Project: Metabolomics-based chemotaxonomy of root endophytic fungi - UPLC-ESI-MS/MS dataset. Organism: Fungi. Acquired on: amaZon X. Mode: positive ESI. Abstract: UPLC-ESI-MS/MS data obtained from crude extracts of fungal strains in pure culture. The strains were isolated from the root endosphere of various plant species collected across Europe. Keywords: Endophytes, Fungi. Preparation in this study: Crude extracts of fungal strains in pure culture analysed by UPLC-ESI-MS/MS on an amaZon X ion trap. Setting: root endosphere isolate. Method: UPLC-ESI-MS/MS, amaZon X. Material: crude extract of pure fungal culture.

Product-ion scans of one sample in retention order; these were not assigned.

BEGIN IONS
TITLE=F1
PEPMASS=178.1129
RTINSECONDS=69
161.022 4
160.028 10
158.919 100
157.893 5
END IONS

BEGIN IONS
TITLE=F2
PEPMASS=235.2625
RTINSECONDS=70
217.073 100
215.998 6
207.136 8
206.964 7
205.080 10
203.084 24
202.004 5
199.088 26
193.075 5
191.084 36
189.115 51
185.063 15
179.098 13
176.080 10
175.086 49
171.108 5
164.976 5
163.038 6
161.039 8
159.090 50
157.044 15
151.124 9
147.083 17
144.018 6
139.023 6
133.075 8
131.023 8
118.962 7
END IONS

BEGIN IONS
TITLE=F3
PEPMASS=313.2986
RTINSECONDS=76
297.865 29
297.079 22
296.120 87
295.182 65
294.056 100
286.198 29
278.241 26
258.151 26
257.210 36
254.209 21
251.002 22
239.056 36
235.178 22
233.928 22
228.022 28
225.079 27
224.105 46
219.073 23
163.004 40
153.170 23
151.977 22
151.062 38
145.059 53
137.088 31
133.069 35
125.073 33
123.135 99
121.082 20
END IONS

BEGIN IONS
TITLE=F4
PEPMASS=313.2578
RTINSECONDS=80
297.248 12
296.009 27
294.885 14
294.028 39
293.083 22
284.070 24
282.017 10
280.012 8
278.070 9
276.150 10
267.051 13
257.276 22
237.192 32
219.127 18
207.162 16
201.213 8
195.009 12
186.999 8
181.147 10
165.085 11
157.023 11
151.934 9
151.113 24
150.028 100
145.011 11
137.031 16
132.995 21
109.083 40
END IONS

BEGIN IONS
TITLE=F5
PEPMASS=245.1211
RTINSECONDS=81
227.964 7
226.948 17
226.086 39
225.105 8
224.897 33
217.055 100
215.045 31
211.919 6
207.117 7
199.985 8
199.077 17
198.138 15
197.022 8
186.191 47
182.969 13
181.075 13
178.102 7
175.057 15
172.071 9
168.944 15
161.838 6
159.178 10
155.028 6
125.105 10
121.990 6
120.112 90
113.117 14
102.053 12
END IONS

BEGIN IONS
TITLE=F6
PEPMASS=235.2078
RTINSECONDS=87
233.280 10
217.062 38
215.994 21
215.156 10
214.962 15
206.992 49
203.098 60
193.007 28
192.053 10
191.163 82
189.061 85
187.068 12
185.065 49
179.059 10
176.079 28
175.060 79
174.082 10
167.115 10
165.102 13
161.099 25
159.077 100
157.081 29
147.103 47
144.090 11
142.020 16
139.005 15
131.072 15
105.072 13
END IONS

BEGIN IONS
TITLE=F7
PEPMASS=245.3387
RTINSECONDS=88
243.803 10
240.148 10
228.897 9
227.991 10
227.127 35
225.986 16
225.104 30
217.085 98
215.124 29
208.032 16
202.854 9
200.026 10
199.001 17
197.031 9
194.929 10
189.084 21
186.214 41
175.186 14
173.209 11
156.991 14
155.078 27
153.834 10
144.943 8
129.147 9
120.986 17
120.038 100
107.147 9
102.991 10
END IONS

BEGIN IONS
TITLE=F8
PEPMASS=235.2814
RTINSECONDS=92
218.015 8
217.029 29
216.080 12
215.149 8
207.022 22
203.086 49
202.065 13
193.078 23
191.094 100
189.075 74
185.098 39
179.055 16
176.145 39
175.061 88
173.030 8
160.950 17
159.072 89
157.026 51
152.059 7
151.031 15
147.117 36
145.063 11
144.138 17
143.935 11
143.065 8
139.072 8
133.099 27
131.126 13
END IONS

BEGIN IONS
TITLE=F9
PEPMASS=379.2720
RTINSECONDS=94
370.367 17
368.992 22
367.966 17
367.694 21
362.175 31
361.987 24
361.175 19
360.901 33
360.207 41
357.764 38
356.366 18
334.099 100
331.974 23
319.928 17
319.014 36
307.178 19
293.106 37
282.164 16
278.985 17
255.148 17
251.077 31
240.994 21
199.175 34
197.104 15
194.965 20
185.050 40
159.129 40
157.179 19
END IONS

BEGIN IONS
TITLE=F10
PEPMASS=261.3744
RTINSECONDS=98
254.054 15
252.241 7
245.053 13
244.211 8
244.054 28
243.063 31
242.063 25
238.291 9
234.061 13
233.058 78
232.008 20
215.926 7
208.085 10
202.029 9
201.238 13
197.928 10
197.190 10
189.013 8
185.990 13
185.178 13
163.084 12
162.022 12
155.892 7
155.007 15
147.034 43
136.041 100
119.046 18
107.112 7
END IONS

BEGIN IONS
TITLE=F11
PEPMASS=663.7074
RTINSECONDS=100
618.046 4
615.961 3
609.298 4
608.334 26
607.354 100
606.909 3
553.264 6
552.276 23
551.277 52
497.286 3
496.223 7
495.276 12
END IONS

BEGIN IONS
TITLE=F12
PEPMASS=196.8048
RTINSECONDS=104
179.962 21
179.017 53
177.083 100
154.953 34
154.084 24
151.029 84
142.022 40
138.115 54
137.045 20
123.022 86
END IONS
